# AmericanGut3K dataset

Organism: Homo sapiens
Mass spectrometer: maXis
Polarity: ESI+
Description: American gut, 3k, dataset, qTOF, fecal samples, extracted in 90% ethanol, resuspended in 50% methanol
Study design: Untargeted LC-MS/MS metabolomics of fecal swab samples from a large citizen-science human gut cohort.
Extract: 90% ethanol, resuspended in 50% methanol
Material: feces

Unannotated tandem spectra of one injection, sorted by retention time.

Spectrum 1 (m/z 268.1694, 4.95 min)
peak_list = [(109.103, 10), (135.111, 12), (145.055, 20), (158.060, 8), (159.067, 128), (167.074, 20), (172.076, 80), (173.087, 18), (183.068, 115), (184.075, 96), (185.079, 27), (189.852, 8), (196.077, 48), (197.079, 33), (198.092, 18), (210.091, 148), (211.098, 75), (212.103, 14), (223.262, 9), (224.104, 18), (251.206, 10), (268.169, 999)]

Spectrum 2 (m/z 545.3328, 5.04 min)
peak_list = [(162.111, 68), (166.089, 89), (172.084, 129), (185.132, 75), (190.097, 999), (191.100, 127), (216.076, 202), (229.153, 68), (233.104, 273), (258.189, 66), (274.186, 73), (284.166, 98), (286.177, 78), (409.224, 98), (490.331, 64), (502.335, 76), (507.360, 66), (510.298, 154), (511.311, 60), (527.322, 120), (542.375, 72), (545.333, 435)]

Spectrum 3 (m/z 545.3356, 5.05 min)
peak_list = [(133.087, 67), (172.087, 124), (190.097, 999), (191.101, 210), (216.078, 123), (229.165, 93), (233.104, 528), (234.104, 77), (297.240, 60), (353.192, 65), (392.195, 179), (409.216, 93), (409.250, 61), (410.230, 77), (469.246, 78), (484.313, 86), (510.292, 74), (527.331, 160), (529.330, 69), (542.252, 63), (543.338, 86), (545.332, 911)]

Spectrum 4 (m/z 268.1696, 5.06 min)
peak_list = [(145.052, 11), (154.065, 7), (158.060, 12), (159.068, 72), (160.073, 16), (167.073, 10), (172.075, 22), (183.068, 75), (184.074, 57), (185.082, 17), (196.076, 66), (197.081, 30), (198.091, 16), (209.082, 7), (210.091, 177), (211.097, 74), (212.105, 17), (224.107, 16), (225.113, 11), (268.169, 999)]

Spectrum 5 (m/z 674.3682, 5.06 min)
peak_list = [(146.058, 73), (155.113, 82), (191.058, 578), (192.063, 110), (205.111, 73), (260.158, 68), (260.261, 77), (274.145, 260), (275.153, 82), (357.157, 70), (365.214, 73), (383.155, 82), (384.215, 82), (401.231, 339), (402.227, 86), (411.250, 90), (478.212, 71), (639.420, 121), (640.420, 68), (657.441, 75), (671.397, 97), (674.371, 999)]

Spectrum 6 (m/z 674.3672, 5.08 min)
peak_list = [(91.071, 143), (117.057, 165), (125.067, 130), (155.066, 133), (171.118, 104), (174.054, 237), (191.056, 467), (195.143, 140), (271.099, 169), (274.148, 104), (284.164, 107), (285.171, 120), (286.156, 162), (286.185, 152), (359.227, 107), (371.213, 110), (401.229, 493), (402.238, 114), (410.298, 114), (525.250, 110), (576.373, 114), (674.374, 999)]

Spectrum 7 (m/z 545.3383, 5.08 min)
peak_list = [(125.098, 106), (133.103, 70), (147.067, 84), (162.107, 81), (172.090, 131), (173.134, 146), (190.098, 999), (191.101, 151), (216.076, 157), (233.099, 183), (384.238, 135), (392.198, 71), (484.308, 69), (488.332, 66), (507.358, 168), (510.295, 164), (527.322, 172), (528.313, 61), (542.142, 59), (543.339, 61), (543.371, 74), (545.333, 472)]

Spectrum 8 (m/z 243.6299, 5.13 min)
peak_list = [(88.077, 305), (96.996, 222), (104.907, 388), (113.964, 375), (123.114, 277), (155.090, 472), (158.109, 333), (159.068, 264), (161.125, 264), (172.076, 777), (174.078, 347), (181.160, 402), (183.139, 319), (198.183, 999), (216.063, 430), (223.121, 430), (224.119, 583), (227.136, 416), (232.118, 319), (240.033, 513)]

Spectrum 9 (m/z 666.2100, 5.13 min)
peak_list = [(216.159, 44), (281.185, 43), (289.126, 43), (319.076, 43), (335.222, 42), (339.287, 68), (351.180, 50), (458.134, 40), (467.130, 59), (513.138, 84), (515.139, 65), (531.177, 49), (574.164, 47), (575.185, 72), (578.197, 45), (620.191, 43), (648.204, 474), (649.201, 164), (650.206, 159), (651.208, 139), (664.414, 42), (666.208, 999)]

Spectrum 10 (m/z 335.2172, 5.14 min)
peak_list = [(83.086, 17), (95.086, 25), (97.063, 26), (97.105, 17), (135.119, 19), (144.100, 19), (159.072, 17), (164.070, 21), (171.133, 40), (181.106, 25), (182.955, 29), (187.774, 20), (197.192, 29), (242.250, 44), (243.256, 18), (251.232, 18), (261.136, 23), (268.193, 25), (280.130, 23), (324.682, 25), (333.211, 18), (335.219, 999)]

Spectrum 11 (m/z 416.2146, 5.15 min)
peak_list = [(91.054, 37), (119.085, 999), (120.087, 109), (133.067, 31), (135.079, 182), (136.081, 28), (147.068, 20), (409.158, 33), (414.238, 21)]

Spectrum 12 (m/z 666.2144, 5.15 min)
peak_list = [(289.218, 75), (335.201, 113), (389.262, 90), (394.110, 76), (395.106, 75), (453.107, 135), (454.119, 158), (513.150, 116), (529.163, 75), (560.191, 78), (561.151, 203), (575.169, 167), (620.182, 83), (631.306, 99), (648.203, 787), (649.198, 236), (650.205, 365), (651.215, 122), (661.279, 78), (662.393, 123), (663.239, 75), (666.213, 999)]

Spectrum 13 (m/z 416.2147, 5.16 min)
peak_list = [(79.054, 27), (107.085, 34), (119.085, 999), (120.086, 101), (135.079, 179), (136.085, 36), (159.115, 20), (161.132, 20), (175.115, 27), (277.008, 22), (391.145, 43), (398.314, 27), (399.320, 25), (401.225, 21), (409.149, 31)]

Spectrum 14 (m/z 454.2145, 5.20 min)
peak_list = [(140.075, 128), (159.115, 123), (171.064, 105), (189.133, 94), (193.125, 102), (197.071, 191), (198.072, 97), (211.045, 358), (212.052, 105), (242.156, 290), (244.168, 999), (245.175, 102), (295.019, 191), (370.959, 94), (373.137, 97), (425.181, 115), (439.318, 94), (447.179, 105), (451.317, 146), (452.189, 105), (452.306, 149), (454.210, 842)]

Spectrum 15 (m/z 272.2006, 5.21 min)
peak_list = [(121.047, 39), (145.049, 24), (159.067, 453), (160.070, 154), (169.087, 34), (172.076, 272), (173.079, 59), (176.064, 38), (183.066, 37), (184.039, 26), (184.075, 240), (185.084, 64), (186.089, 24), (188.070, 31), (198.090, 73), (199.095, 109), (202.106, 30), (212.201, 86), (254.244, 52), (269.822, 24), (270.186, 713), (272.201, 999)]

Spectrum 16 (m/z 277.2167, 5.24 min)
peak_list = [(81.068, 143), (91.058, 146), (93.070, 136), (99.081, 97), (105.072, 141), (107.086, 235), (123.116, 133), (129.073, 149), (131.085, 235), (133.097, 143), (135.117, 120), (149.130, 102), (151.112, 146), (163.110, 125), (165.085, 170), (173.121, 94), (179.141, 128), (231.170, 151), (231.204, 102), (241.207, 130), (260.211, 203), (277.219, 999)]

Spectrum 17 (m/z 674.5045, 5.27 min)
peak_list = [(117.090, 202), (175.130, 146), (183.173, 102), (191.064, 48), (233.167, 57), (237.137, 52), (286.178, 72), (291.214, 55), (307.181, 45), (329.327, 43), (359.141, 41), (359.221, 40), (393.222, 44), (401.236, 49), (451.465, 44), (484.356, 41), (619.405, 43), (657.479, 346), (658.479, 213), (659.472, 68), (672.456, 87), (674.508, 999)]

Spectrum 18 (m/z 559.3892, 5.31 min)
peak_list = [(159.070, 46), (172.077, 34), (244.171, 28), (270.186, 259), (271.186, 51), (272.201, 999), (273.204, 137), (286.179, 20), (288.195, 804), (289.201, 169), (557.338, 27)]

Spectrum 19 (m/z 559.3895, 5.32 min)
peak_list = [(159.069, 47), (172.076, 33), (186.092, 29), (244.172, 28), (270.185, 197), (271.189, 39), (272.201, 999), (273.204, 185), (274.205, 24), (288.196, 827), (289.200, 119)]

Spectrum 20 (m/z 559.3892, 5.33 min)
peak_list = [(159.069, 46), (172.076, 50), (186.092, 23), (244.170, 45), (270.182, 92), (272.201, 999), (273.207, 183), (288.195, 880), (289.199, 177), (521.371, 20)]

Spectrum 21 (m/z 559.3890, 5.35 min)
peak_list = [(172.076, 25), (186.091, 24), (244.169, 66), (270.186, 106), (272.200, 999), (273.205, 181), (288.196, 847), (289.197, 171)]

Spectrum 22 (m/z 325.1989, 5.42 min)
peak_list = [(79.054, 80), (127.036, 86), (131.086, 92), (132.009, 77), (132.101, 89), (133.084, 80), (135.117, 74), (137.058, 92), (145.070, 83), (149.094, 68), (159.116, 89), (177.103, 92), (183.094, 133), (187.148, 96), (189.169, 80), (211.090, 65), (255.146, 123), (265.139, 188), (276.163, 130), (323.164, 80), (323.261, 71), (325.195, 999)]

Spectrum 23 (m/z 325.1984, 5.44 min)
peak_list = [(91.057, 127), (95.086, 156), (109.105, 61), (131.087, 196), (134.025, 58), (155.020, 58), (166.073, 80), (171.011, 66), (197.116, 80), (203.059, 77), (210.072, 58), (221.130, 69), (223.092, 90), (225.060, 127), (233.196, 61), (277.101, 61), (294.178, 69), (306.236, 119), (307.217, 74), (312.178, 106), (323.202, 72), (325.201, 999)]

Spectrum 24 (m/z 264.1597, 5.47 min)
peak_list = [(92.050, 80), (97.991, 64), (99.079, 29), (120.043, 999), (121.047, 308), (127.110, 91), (129.071, 73), (131.082, 44), (133.092, 55), (138.054, 402), (141.070, 32), (143.086, 39), (182.102, 46), (187.817, 35), (215.085, 29), (219.070, 59), (246.147, 39), (246.231, 41), (253.041, 50)]

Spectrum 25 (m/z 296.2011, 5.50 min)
peak_list = [(81.070, 32), (109.097, 12), (127.109, 22), (141.128, 15), (159.067, 125), (160.069, 15), (168.081, 10), (172.078, 27), (184.077, 339), (185.022, 15), (185.082, 256), (186.089, 49), (198.093, 30), (199.108, 11), (203.181, 11), (212.109, 11), (225.111, 12), (234.200, 10), (261.222, 27), (277.216, 27), (279.232, 127), (296.201, 999)]

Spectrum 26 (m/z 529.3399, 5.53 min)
peak_list = [(147.085, 129), (212.077, 136), (224.118, 211), (225.125, 175), (235.116, 131), (239.093, 167), (296.215, 556), (297.207, 240), (322.193, 700), (323.191, 129), (339.216, 540), (394.215, 440), (411.236, 232), (432.307, 175), (450.307, 245), (468.313, 149), (476.288, 227), (493.316, 237), (494.318, 124), (511.324, 407), (512.326, 342), (529.337, 999)]

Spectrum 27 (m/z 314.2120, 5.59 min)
peak_list = [(158.060, 48), (159.067, 158), (160.071, 61), (162.054, 21), (172.076, 101), (173.077, 27), (174.056, 24), (175.061, 50), (176.068, 26), (184.075, 90), (185.083, 25), (186.094, 58), (188.071, 47), (198.092, 44), (201.059, 19), (210.094, 17), (256.261, 66), (294.215, 128), (295.220, 34), (296.205, 69), (312.198, 39), (314.212, 999)]

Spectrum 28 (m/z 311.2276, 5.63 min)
peak_list = [(97.100, 37), (99.081, 28), (125.097, 67), (158.061, 23), (159.069, 46), (167.107, 21), (184.077, 36), (185.082, 29), (189.114, 30), (211.130, 61), (275.202, 54), (276.205, 29), (293.211, 999), (294.212, 166)]

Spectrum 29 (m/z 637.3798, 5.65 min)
peak_list = [(81.069, 143), (135.117, 136), (139.111, 129), (163.156, 97), (171.138, 154), (190.037, 85), (220.087, 97), (238.073, 99), (257.176, 106), (275.197, 143), (276.208, 108), (293.127, 99), (293.211, 999), (294.209, 157), (309.190, 106), (311.219, 341), (317.217, 131), (333.200, 113), (345.264, 138), (400.375, 90), (437.255, 189), (556.431, 147)]

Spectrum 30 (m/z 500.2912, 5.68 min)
peak_list = [(105.070, 35), (133.087, 33), (135.114, 44), (169.045, 40), (171.139, 41), (183.100, 261), (184.100, 37), (187.058, 74), (211.130, 180), (212.134, 37), (329.155, 272), (330.159, 49), (353.229, 535), (354.235, 47), (357.186, 140), (358.189, 45), (433.202, 42), (451.202, 44), (486.318, 37), (497.242, 49), (498.215, 40), (500.294, 999)]

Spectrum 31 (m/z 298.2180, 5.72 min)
peak_list = [(95.087, 13), (130.067, 10), (146.057, 7), (159.068, 90), (160.067, 14), (172.075, 183), (173.081, 20), (184.078, 25), (184.146, 8), (185.080, 22), (198.092, 19), (199.097, 10), (199.784, 8), (228.141, 11), (235.082, 9), (252.265, 12), (267.140, 11), (276.141, 39), (279.228, 11), (280.261, 10), (296.200, 67), (298.216, 999)]

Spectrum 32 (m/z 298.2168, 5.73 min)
peak_list = [(121.104, 9), (131.070, 16), (133.089, 11), (158.055, 12), (159.068, 180), (160.070, 21), (172.046, 19), (172.075, 219), (173.081, 50), (183.068, 16), (184.076, 67), (186.090, 29), (198.090, 12), (200.110, 10), (214.131, 11), (224.101, 11), (228.142, 11), (263.144, 9), (276.139, 22), (289.115, 10), (296.205, 42), (298.217, 999)]

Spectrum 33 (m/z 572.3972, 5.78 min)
peak_list = [(85.065, 26), (119.087, 25), (131.086, 30), (133.088, 28), (155.069, 25), (159.065, 51), (162.053, 25), (186.093, 37), (258.149, 68), (260.092, 23), (260.164, 999), (261.166, 240), (262.173, 23), (319.216, 23), (362.157, 24), (515.351, 30), (551.985, 22), (555.392, 22), (569.294, 24), (569.418, 24), (570.374, 63), (572.401, 71)]

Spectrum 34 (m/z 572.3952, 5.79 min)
peak_list = [(131.085, 23), (133.085, 36), (155.071, 48), (159.067, 50), (162.056, 29), (175.063, 21), (258.148, 60), (260.165, 999), (261.166, 216), (569.323, 24), (569.405, 38), (570.334, 25), (570.375, 42), (570.430, 22), (572.397, 131)]

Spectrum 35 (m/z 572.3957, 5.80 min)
peak_list = [(159.067, 24), (258.148, 72), (260.164, 999), (261.169, 193), (262.169, 31), (572.393, 126)]

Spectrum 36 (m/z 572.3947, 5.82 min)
peak_list = [(159.068, 42), (162.054, 21), (258.147, 113), (260.164, 999), (261.167, 179), (570.381, 21), (572.392, 94)]

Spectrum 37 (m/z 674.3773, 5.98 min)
peak_list = [(85.029, 40), (89.059, 41), (103.038, 31), (129.053, 21), (159.120, 22), (169.044, 26), (211.133, 91), (286.185, 19), (315.104, 425), (316.111, 43), (333.116, 91), (357.184, 51), (373.274, 27), (381.263, 433), (382.269, 128), (503.249, 185), (504.253, 35), (527.319, 235), (528.323, 68), (529.332, 23), (671.472, 24), (674.380, 999)]

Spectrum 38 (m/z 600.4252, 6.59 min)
peak_list = [(81.068, 31), (83.086, 28), (89.059, 21), (97.101, 22), (103.038, 24), (133.086, 44), (141.126, 62), (159.068, 23), (253.251, 28), (263.238, 29), (270.184, 22), (281.248, 58), (286.181, 37), (288.194, 999), (289.196, 184), (299.257, 729), (300.260, 134), (301.263, 23), (597.367, 43), (597.425, 27), (598.368, 21), (600.425, 161)]

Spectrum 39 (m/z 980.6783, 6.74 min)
peak_list = [(89.059, 134), (103.040, 195), (117.090, 104), (131.069, 85), (133.085, 101), (147.062, 106), (155.070, 69), (175.150, 71), (177.113, 189), (184.210, 77), (265.162, 72), (277.216, 141), (355.264, 377), (359.279, 75), (623.388, 77), (743.410, 69), (921.474, 80), (923.467, 72), (927.621, 160), (928.635, 92), (978.530, 108), (980.676, 999)]

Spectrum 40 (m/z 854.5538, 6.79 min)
peak_list = [(103.037, 18), (133.086, 29), (177.111, 14), (221.136, 12), (491.307, 12), (671.371, 16), (731.387, 18), (791.406, 12), (795.549, 201), (796.548, 64), (797.555, 36), (850.493, 19), (850.608, 68), (851.436, 97), (851.610, 49), (852.443, 78), (852.620, 14), (854.554, 999)]

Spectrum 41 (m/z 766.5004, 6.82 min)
peak_list = [(89.059, 14), (645.361, 16), (705.375, 14), (707.491, 280), (708.495, 97), (709.484, 13), (762.554, 64), (763.545, 32), (766.501, 999)]

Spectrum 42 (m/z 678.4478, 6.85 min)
peak_list = [(499.306, 17), (575.415, 14), (619.440, 287), (620.346, 17), (620.447, 89), (621.437, 23), (675.491, 36), (678.449, 999)]

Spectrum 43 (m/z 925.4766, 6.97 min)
peak_list = [(121.104, 58), (129.067, 59), (133.087, 62), (173.134, 53), (175.148, 67), (255.211, 56), (363.305, 49), (565.351, 130), (625.377, 69), (685.410, 85), (686.401, 51), (745.416, 133), (805.431, 163), (863.470, 52), (864.480, 49), (865.461, 240), (866.461, 68), (921.549, 54), (922.017, 228), (923.013, 49), (923.500, 198), (925.484, 999)]

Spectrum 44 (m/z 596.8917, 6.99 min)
peak_list = [(89.061, 759), (99.117, 379), (103.038, 999), (124.078, 496), (147.064, 527), (177.113, 952), (199.121, 387), (235.115, 379), (261.133, 519), (288.201, 860), (307.170, 348), (321.107, 480), (377.213, 550), (378.210, 403), (439.765, 411), (585.901, 426), (593.335, 403), (593.388, 379), (594.355, 418), (594.421, 751), (594.914, 759), (595.355, 782)]

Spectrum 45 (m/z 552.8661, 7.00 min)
peak_list = [(89.059, 61), (103.037, 66), (117.090, 26), (133.086, 33), (159.069, 21), (260.164, 999), (261.167, 155), (541.883, 20), (544.354, 24), (550.389, 26), (550.893, 25), (552.868, 105)]

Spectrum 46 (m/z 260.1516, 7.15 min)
peak_list = [(130.064, 96), (133.049, 40), (146.058, 86), (147.066, 138), (159.065, 42), (162.056, 37), (174.052, 78), (175.063, 999), (176.069, 119), (186.059, 52), (188.070, 180), (189.076, 59), (190.081, 29)]

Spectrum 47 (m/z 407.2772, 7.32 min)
peak_list = [(85.065, 6), (89.058, 10), (107.053, 7), (126.063, 7), (133.084, 18), (140.027, 8), (163.120, 7), (163.153, 6), (174.025, 7), (189.164, 7), (195.122, 53), (200.176, 8), (226.187, 10), (257.818, 12), (260.165, 33), (265.180, 42), (266.188, 7), (268.077, 10), (280.242, 8), (370.357, 7), (391.339, 40), (407.278, 999)]

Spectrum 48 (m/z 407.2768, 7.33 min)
peak_list = [(83.088, 11), (133.085, 18), (155.066, 10), (175.150, 10), (177.022, 8), (177.085, 10), (195.122, 20), (196.118, 10), (197.134, 11), (205.101, 10), (233.887, 9), (247.169, 11), (265.149, 17), (265.178, 122), (311.105, 9), (343.419, 10), (369.169, 14), (373.911, 8), (376.863, 13), (391.340, 32), (405.745, 10), (407.275, 999)]

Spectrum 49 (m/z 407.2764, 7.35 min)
peak_list = [(85.101, 9), (185.163, 9), (195.120, 57), (249.104, 11), (260.159, 9), (265.178, 106), (266.193, 19), (279.909, 11), (319.192, 26), (386.686, 7), (389.234, 7), (391.191, 8), (391.338, 26), (401.829, 9), (404.763, 15), (405.299, 11), (405.383, 11), (407.277, 999)]

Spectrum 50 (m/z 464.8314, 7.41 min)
peak_list = [(85.103, 629), (89.055, 359), (119.083, 370), (133.088, 707), (142.167, 382), (149.097, 393), (151.064, 438), (165.086, 999), (181.045, 404), (210.121, 561), (219.145, 427), (225.044, 415), (239.154, 427), (271.212, 449), (305.245, 370), (335.218, 393), (351.197, 483), (351.698, 393), (359.256, 393), (427.359, 460), (428.355, 404), (449.400, 404)]

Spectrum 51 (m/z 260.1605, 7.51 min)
peak_list = [(144.083, 5), (146.059, 21), (147.068, 36), (162.058, 8), (172.082, 5), (175.062, 181), (176.068, 34), (188.069, 41), (189.078, 26), (260.164, 999)]

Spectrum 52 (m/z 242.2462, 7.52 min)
peak_list = [(85.103, 187), (159.065, 381), (180.852, 194), (242.250, 999)]

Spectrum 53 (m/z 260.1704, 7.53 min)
peak_list = [(146.059, 123), (147.068, 81), (159.071, 31), (174.051, 35), (175.063, 999), (176.064, 75), (187.056, 25), (188.071, 206), (189.075, 66), (258.280, 37)]

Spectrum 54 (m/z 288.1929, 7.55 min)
peak_list = [(146.059, 70), (147.070, 37), (161.052, 39), (162.054, 38), (170.098, 25), (172.074, 31), (175.061, 376), (175.119, 47), (176.064, 79), (177.062, 39), (188.074, 37), (189.078, 35), (190.069, 31), (199.000, 35), (216.108, 51), (270.067, 39), (286.186, 51), (286.310, 73), (288.197, 999)]

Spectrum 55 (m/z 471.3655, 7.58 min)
peak_list = [(109.093, 44), (121.103, 38), (127.149, 33), (133.088, 34), (134.106, 35), (142.159, 37), (162.135, 41), (171.108, 35), (176.064, 53), (189.134, 60), (197.068, 44), (227.874, 33), (230.020, 37), (239.139, 37), (303.138, 55), (342.738, 35), (348.813, 50), (433.367, 33), (468.308, 44), (468.538, 158), (469.201, 33), (471.364, 999)]

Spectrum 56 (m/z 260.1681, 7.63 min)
peak_list = [(142.065, 6), (146.061, 14), (147.067, 11), (166.111, 7), (174.059, 7), (175.063, 201), (176.067, 43), (184.074, 6), (188.071, 47), (189.078, 20), (226.948, 6), (260.164, 999)]

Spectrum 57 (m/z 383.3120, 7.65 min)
peak_list = [(83.087, 74), (101.003, 94), (112.098, 52), (120.080, 77), (121.095, 83), (135.112, 83), (145.045, 72), (183.171, 109), (186.142, 86), (197.128, 74), (321.378, 100), (338.343, 343), (339.335, 146), (362.351, 83), (363.249, 77), (381.212, 123), (381.328, 129), (383.314, 999)]

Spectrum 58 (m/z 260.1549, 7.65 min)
peak_list = [(143.884, 28), (146.059, 116), (147.068, 82), (153.133, 29), (159.060, 31), (160.072, 35), (175.063, 999), (176.069, 144), (188.071, 287), (189.080, 82), (203.821, 31)]

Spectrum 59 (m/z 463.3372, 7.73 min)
peak_list = [(97.102, 84), (123.041, 137), (153.067, 77), (165.085, 158), (166.092, 225), (174.111, 154), (175.150, 80), (177.113, 84), (211.108, 77), (211.130, 90), (225.047, 121), (226.091, 77), (237.137, 77), (248.095, 84), (250.180, 77), (267.137, 101), (306.274, 97), (311.292, 77), (405.292, 124), (445.383, 80), (460.395, 101), (463.336, 999)]

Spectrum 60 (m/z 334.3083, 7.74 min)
peak_list = [(76.029, 125), (97.098, 74), (107.079, 77), (111.109, 67), (121.066, 112), (121.099, 131), (151.106, 90), (155.127, 54), (221.881, 83), (243.135, 102), (254.862, 61), (332.207, 74), (332.296, 195), (334.310, 999)]

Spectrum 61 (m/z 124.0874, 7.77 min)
peak_list = [(83.060, 55), (124.087, 999)]

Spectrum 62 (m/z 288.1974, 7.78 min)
peak_list = [(116.047, 15), (131.070, 15), (171.100, 20), (175.062, 240), (176.071, 25), (184.074, 18), (188.068, 38), (191.086, 26), (200.897, 28), (218.871, 18), (286.186, 64), (286.270, 17), (286.302, 108), (286.344, 32), (288.197, 999)]

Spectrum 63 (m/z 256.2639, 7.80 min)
peak_list = [(85.105, 35), (111.115, 36), (147.071, 37), (162.049, 32), (175.065, 78), (186.050, 22), (195.114, 29), (237.187, 28), (239.152, 18), (239.255, 25), (256.265, 999)]
